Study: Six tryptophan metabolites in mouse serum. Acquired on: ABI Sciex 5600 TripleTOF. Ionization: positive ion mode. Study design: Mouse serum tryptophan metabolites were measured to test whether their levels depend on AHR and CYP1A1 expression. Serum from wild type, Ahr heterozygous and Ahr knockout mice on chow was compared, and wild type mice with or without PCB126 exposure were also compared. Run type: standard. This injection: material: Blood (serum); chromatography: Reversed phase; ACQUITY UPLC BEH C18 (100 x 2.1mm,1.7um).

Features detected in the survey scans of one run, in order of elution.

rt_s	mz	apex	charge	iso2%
75	101.0022	1.3e3	-	-
75	105.9803	1.2e3	-	-
78	79.0206	4.1e4	1	8
78	63.9974	8.1e3	1	6
78	256.9592	2.5e3	1	-
78	195.9477	2.2e3	1	10
78	144.9874	2.0e3	-	-
78	178.9453	2.0e3	-	-
78	245.9667	1.8e3	-	-
78	223.9440	1.2e3	-	-
80	273.9614	3.4e3	1	-
124	160.0754	1.7e4	1	-
148	366.1444	1.7e3	1	-
176	192.0652	8.9e3	-	-
225	188.0702	1.1e4	1	-
228	206.0445	1.1e4	1	-
236	146.0595	1.7e3	-	-
254	195.0810	8.8e3	1	-
254	146.0596	1.2e3	-	-
257	190.0495	1.5e4	1	-
257	144.0440	1.2e3	1	-
326	162.0546	2.5e4	-	-
360	169.1198	4.4e3	-	-
394	206.0812	7.4e3	-	-
394	228.0630	2.3e3	1	-
394	130.0647	1.2e3	-	-
409	162.0548	4.5e3	-	-
417	146.0599	1.5e4	-	-
417	118.0647	2.9e3	1	-
446	176.0703	4.9e3	-	-
446	130.0645	3.1e3	-	-
448	149.0443	7.3e3	-	-
448	321.1304	2.4e3	1	-
461	148.0754	1.7e4	-	-
464	185.1146	4.3e3	1	-
523	190.0859	7.1e3	-	-
523	130.0646	4.1e3	-	-
547	112.9553	1.2e3	-	-
609	213.1095	1.3e4	1	-
614	211.1325	4.1e3	1	-
614	233.1142	3.6e3	-	-
624	266.1717	1.2e3	-	-
627	226.1796	1.6e3	-	-
632	277.0401	2.3e4	-	-
632	279.0370	8.5e3	-	-
637	319.1599	4.6e3	1	3
679	158.9609	1.9e3	-	-
705	250.1772	4.6e3	1	-
705	228.1954	2.7e3	1	-
728	274.2739	1.6e4	-	-
736	309.1302	9.7e3	1	-
738	353.1570	5.2e3	1	-
738	526.2913	1.8e3	-	-
741	397.1826	7.5e3	1	-
741	245.0780	1.5e3	-	-
743	441.2089	4.0e3	1	-
746	485.2347	1.6e3	-	-
751	409.1607	3.3e3	1	-
751	432.2373	2.0e3	1	-
751	387.1789	1.1e3	1	-
756	544.3373	1.3e3	-	-
762	520.3385	3.1e3	1	-
767	526.2919	4.9e3	1	-
772	241.1399	2.3e3	-	-
777	502.2921	3.4e3	1	13
780	478.2924	1.2e3	-	-
782	568.3385	1.4e3	-	-
785	460.2673	1.4e4	-	-
785	437.1937	1.1e4	-	-
785	811.0932	1.6e3	-	-
787	786.6741	2.3e3	-	-
787	423.2630	1.6e3	1	-
790	195.1008	3.5e3	-	-
790	434.7628	1.7e3	-	-
790	528.3038	1.2e3	-	-
790	824.5523	1.2e3	-	-
793	806.0823	1.6e3	-	-
793	480.3080	1.3e3	-	-
793	721.5998	1.2e3	-	-
793	122.0957	1.1e3	-	-
793	522.3538	1.1e3	-	-
795	330.3347	2.3e3	-	-
795	821.0813	2.0e3	-	-
795	752.5586	1.4e3	-	-
795	445.7643	1.4e3	-	-
795	745.5584	1.3e3	-	-
795	825.5679	1.2e3	-	-
798	527.2947	1.4e3	-	-
798	817.5698	1.3e3	-	-
798	800.6644	1.1e3	-	-
800	876.5661	2.8e3	1	-
800	822.0899	2.2e3	2	-
803	797.5977	3.9e3	-	-
803	784.0978	3.6e3	-	-
803	798.0880	3.2e3	-	-
803	810.0893	2.3e3	-	-
803	815.6213	2.2e3	-	-
803	802.5498	2.0e3	2	-
803	779.5818	1.8e3	-	-
803	914.5316	1.2e3	-	-
803	842.4069	1.1e3	-	-
806	828.0615	2.9e3	2	-
806	807.5748	2.4e3	-	-
806	478.3246	2.0e3	-	-
806	858.5917	1.6e3	-	-
806	840.0600	1.6e3	-	-
806	785.0760	1.5e3	-	-
806	794.5613	1.3e3	-	-
808	775.5991	2.4e3	-	-
811	339.1677	2.0e3	-	-
811	848.5528	1.9e3	-	-
811	432.2629	1.7e3	-	-
811	890.5290	1.2e3	-	-
813	524.3709	4.3e3	-	-
813	811.6617	4.3e3	-	-
813	820.6127	4.3e3	-	-
813	826.5600	4.2e3	2	-
813	758.5652	2.4e3	-	-
813	859.5895	2.0e3	-	-
813	745.5519	1.4e3	-	-
813	423.7630	1.3e3	-	-
813	753.5532	1.1e3	-	-
816	786.6814	3.8e3	-	-
816	769.5537	3.2e3	-	-
816	825.5570	2.5e3	-	-
816	809.0308	2.4e3	-	-
816	434.2640	2.3e3	-	-
816	840.5716	2.1e3	-	-
816	816.6206	1.9e3	-	-
816	812.6800	1.9e3	-	-
816	897.1010	1.7e3	-	-
816	817.0591	1.3e3	-	-
816	842.5723	1.2e3	-	-
819	809.0828	2.3e3	-	-
819	496.3371	1.8e3	-	-
819	811.0913	1.7e3	-	-
819	806.0702	1.4e3	-	-
819	809.0114	1.4e3	-	-
819	826.5879	1.2e3	-	-
821	796.6158	4.9e3	-	-
821	894.9989	4.6e3	-	-
821	827.5586	3.8e3	-	-
821	796.7456	2.4e3	-	-
821	796.0809	2.1e3	-	-
821	432.7610	2.0e3	-	-
821	525.3710	1.3e3	-	-
824	774.5971	5.8e3	1	22
824	424.7770	3.4e3	-	-
824	744.5515	2.2e3	-	-
824	816.5576	2.0e3	-	-
824	447.2663	1.6e3	-	-
824	420.2653	1.4e3	-	-
826	810.5983	3.4e5	1	-
826	839.5604	3.5e3	-	-
826	748.5992	2.7e3	-	-
826	802.0540	2.3e3	-	-
826	829.5768	2.1e3	-	-
826	421.2645	2.0e3	-	-
826	124.9635	2.0e3	-	-
826	435.2616	1.9e3	-	-
826	842.3949	1.7e3	-	-
826	299.2184	1.6e3	-	-
826	405.2936	1.4e3	-	-
826	184.0729	1.1e3	-	-
829	832.5801	2.1e4	1	-
829	772.5836	7.9e3	-	-
829	815.6318	4.3e3	-	-
829	806.5759	4.0e3	-	-
829	800.6182	4.0e3	-	-
829	818.8540	3.9e3	1	-
829	434.7659	3.1e3	-	-
829	808.0241	2.9e3	-	-
829	822.6153	2.8e3	-	-
829	858.5971	2.4e3	-	-
829	821.0770	2.0e3	-	-
829	361.1668	2.0e3	-	-
829	736.5778	1.9e3	-	-
829	842.9718	1.7e3	-	-
831	787.6679	5.9e3	-	-
831	784.5810	5.7e3	1	-
831	818.5903	3.8e3	-	-
831	822.6280	3.2e3	1	67
831	838.5722	3.0e3	-	-
831	888.5267	2.9e3	1	-
831	794.6099	2.3e3	-	-
831	720.5923	1.9e3	-	-
831	814.0577	1.4e3	-	-
834	815.0607	6.6e3	-	-
834	796.6211	5.3e3	1	-
834	806.5589	2.6e3	-	-
834	818.6103	1.9e3	-	-
834	839.6200	1.8e3	-	-
834	748.5872	1.8e3	-	-
834	784.1256	1.5e3	-	-
834	797.6629	1.1e3	-	-
837	422.2638	3.9e3	-	-
837	433.7632	3.3e3	-	-
837	821.5873	3.1e3	1	-
837	508.3729	1.4e3	-	-
839	859.5961	2.1e3	-	-
839	786.0789	1.9e3	-	-
839	441.2050	1.5e3	-	-
839	83.9962	1.4e3	-	-
839	384.3295	1.3e3	-	-
842	785.6493	7.1e3	-	-
842	896.0444	3.8e3	-	-
842	754.5632	2.7e3	-	-
842	794.5982	2.6e3	-	-
842	848.5561	1.8e3	-	-
842	769.5884	1.8e3	-	-
844	784.0894	6.7e3	-	-
844	746.6051	5.5e3	-	-
844	815.5581	5.3e3	-	-
844	783.5669	5.2e3	-	-
844	814.5564	4.7e3	-	-
844	800.6144	4.2e3	-	-
844	809.0789	3.7e3	-	-
844	818.0658	2.5e3	-	-
844	799.6008	2.5e3	-	-
844	840.0658	2.3e3	-	-
844	770.5630	2.1e3	-	-
844	795.5653	1.2e3	-	-
847	413.2776	2.9e3	-	-
847	819.6075	2.4e3	-	-
847	796.5819	1.8e3	-	-
847	824.6041	1.3e3	-	-
847	126.9600	1.2e3	-	-
847	806.0851	1.2e3	-	-
850	421.7628	6.9e3	-	-
850	770.6020	3.4e3	1	-
850	785.5826	3.3e3	-	-
850	821.6214	3.2e3	-	-
850	758.5717	3.0e3	-	-
850	420.7686	2.5e3	2	-
850	754.5743	2.0e3	-	-
852	760.6371	4.0e3	-	-
852	815.6225	3.4e3	-	-
852	778.5709	3.2e3	-	-
852	797.6305	2.8e3	-	-
852	840.0873	2.4e3	-	-
855	772.6067	4.9e3	-	-
855	798.5926	4.0e3	-	-
855	785.0972	4.0e3	-	-
855	750.5987	2.2e3	-	-
855	425.2759	2.1e3	-	-
855	861.5531	1.3e3	-	-
857	857.5816	4.6e3	-	-
857	827.5696	3.5e3	1	-
857	776.5611	3.2e3	-	-
857	850.5604	3.0e3	-	-
857	809.0907	2.3e3	-	-
860	815.0548	4.1e3	-	-
860	800.6645	2.6e3	-	-
860	863.6322	1.2e3	-	-
860	397.3344	1.2e3	-	-
863	399.2494	2.2e4	-	-
863	421.2314	1.3e4	-	-
863	798.0922	5.1e3	-	-
863	768.5509	5.1e3	-	-
863	818.5827	3.9e3	1	106
863	812.6746	2.9e3	-	-
863	848.5575	2.3e3	-	-
863	826.6052	2.1e3	-	-
863	813.5474	1.9e3	-	-
863	825.5507	1.4e3	-	-
863	838.5490	1.1e3	-	-
865	802.5508	3.5e3	-	-
865	821.0896	1.7e3	-	-
868	744.5505	2.5e3	-	-
868	871.8726	2.2e3	-	-
868	824.5582	1.1e3	-	-
870	814.5576	6.8e3	-	-
870	801.6245	2.9e3	-	-
870	779.5659	2.0e3	-	-
870	796.7496	1.7e3	-	-
870	890.5268	1.4e3	-	-
870	849.6189	1.2e3	-	-
873	805.5679	2.9e3	1	-
873	796.6066	2.7e3	-	-
873	773.6167	2.6e3	-	-
873	822.0832	2.6e3	-	-
873	435.2666	2.0e3	-	-
873	799.6057	1.9e3	-	-
873	361.1674	1.7e3	-	-
873	900.5701	1.6e3	-	-
875	469.1825	5.9e3	-	-
875	838.6229	5.1e3	1	-
875	894.9915	4.1e3	-	-
875	423.2640	3.2e3	2	-
875	339.1661	3.1e3	-	-
875	828.0546	2.9e3	-	-
875	876.5712	2.3e3	-	-
875	404.7877	2.0e3	2	-
875	840.0648	1.9e3	-	-
875	888.5244	1.9e3	-	-
878	827.5570	3.0e3	2	-
878	754.5716	2.7e3	-	-
878	817.0555	2.6e3	-	-
878	838.5638	2.5e3	-	-
878	339.1793	2.3e3	-	-
878	813.6767	1.8e3	-	-
878	434.2602	1.8e3	-	-
881	870.8187	5.8e3	-	-
881	795.7412	5.3e3	-	-
881	759.5707	2.9e3	-	-
881	816.6299	1.8e3	-	-
881	757.5527	1.4e3	-	-
883	787.6018	2.0e6	1	-
883	507.3629	3.9e3	-	-
883	720.5787	2.6e3	-	-
883	795.5680	2.4e3	-	-
886	778.5750	4.0e3	-	-
886	821.6245	3.0e3	-	-
886	818.0668	2.2e3	-	-
886	810.6644	2.0e3	-	-
886	284.2936	1.9e3	-	-
886	122.0960	1.6e3	-	-
886	384.3239	1.5e3	-	-
888	768.5796	4.3e3	-	-
888	770.5983	3.5e3	-	-
888	839.5618	2.9e3	-	-
888	752.5551	2.3e3	-	-
888	803.5619	1.2e3	-	-
891	810.0922	3.8e3	-	-
891	890.5248	3.2e3	-	-
891	748.6023	1.9e3	-	-
891	721.5924	1.7e3	-	-
891	776.5529	1.6e3	-	-
894	789.6077	2.6e4	-	-
894	795.5823	3.1e3	-	-
894	779.5709	2.5e3	-	-
894	843.4563	1.9e3	-	-
894	892.8706	1.8e3	-	-
894	747.6245	1.8e3	-	-
894	796.0789	1.3e3	-	-
896	798.0900	5.2e3	-	-
896	746.6024	4.3e3	-	-
896	802.0486	3.1e3	1	-
896	425.7827	1.5e3	-	-
896	309.1310	1.3e3	-	-
896	819.5867	1.3e3	-	-
899	856.5789	6.5e3	-	-
899	816.0598	3.9e3	2	-
899	800.6130	2.5e3	-	-
899	796.7480	2.2e3	-	-
899	413.7787	1.8e3	-	-
899	820.5895	1.6e3	-	-
901	786.5985	1.0e6	-	-
901	808.5797	5.4e4	1	-
901	837.6148	1.1e4	-	-
901	337.1671	4.7e3	-	-
901	775.5965	4.2e3	-	-
901	736.5727	3.7e3	-	-
901	423.2665	2.8e3	-	-
901	806.0693	2.4e3	-	-
904	772.6212	4.0e3	-	-
904	420.7619	2.2e3	-	-
907	790.6088	6.2e3	-	-
907	785.5841	3.4e3	-	-
907	752.5618	3.0e3	-	-
907	818.5853	2.9e3	-	-
907	773.5873	2.8e3	-	-
907	413.2802	2.4e3	2	-
909	422.7623	5.3e3	-	-
909	858.5875	3.3e3	-	-
909	815.6247	3.3e3	-	-
909	778.5646	3.0e3	-	-
909	339.1842	1.8e3	-	-
909	479.3291	1.5e3	-	-
909	361.1672	1.4e3	-	-
912	758.5655	4.1e3	-	-
912	826.5593	3.6e3	-	-
912	794.6048	3.1e3	-	-
912	413.2747	2.5e3	-	-
912	822.6298	2.4e3	-	-
912	341.1736	2.4e3	-	-
912	876.5751	2.3e3	-	-
912	805.5718	2.0e3	-	-
912	808.0048	1.2e3	-	-
914	821.5914	3.4e3	-	-
914	770.5999	3.1e3	-	-
914	746.5928	2.8e3	-	-
914	434.2659	2.7e3	2	-
914	660.3071	1.2e3	-	-
917	815.5605	5.6e3	-	-
917	824.6094	4.2e3	-	-
917	800.6653	3.0e3	-	-
917	773.6250	2.9e3	1	-
917	404.7887	1.2e3	-	-
920	794.7310	7.8e3	1	-
920	827.0632	3.6e3	-	-
920	795.5722	2.3e3	-	-
920	770.5537	2.2e3	-	-
920	819.6012	2.2e3	-	-
920	126.9598	1.5e3	-	-
922	888.5235	2.8e3	-	-
922	848.5550	2.8e3	-	-
922	895.0016	2.7e3	-	-
922	827.0517	2.5e3	-	-
922	864.5051	2.0e3	-	-
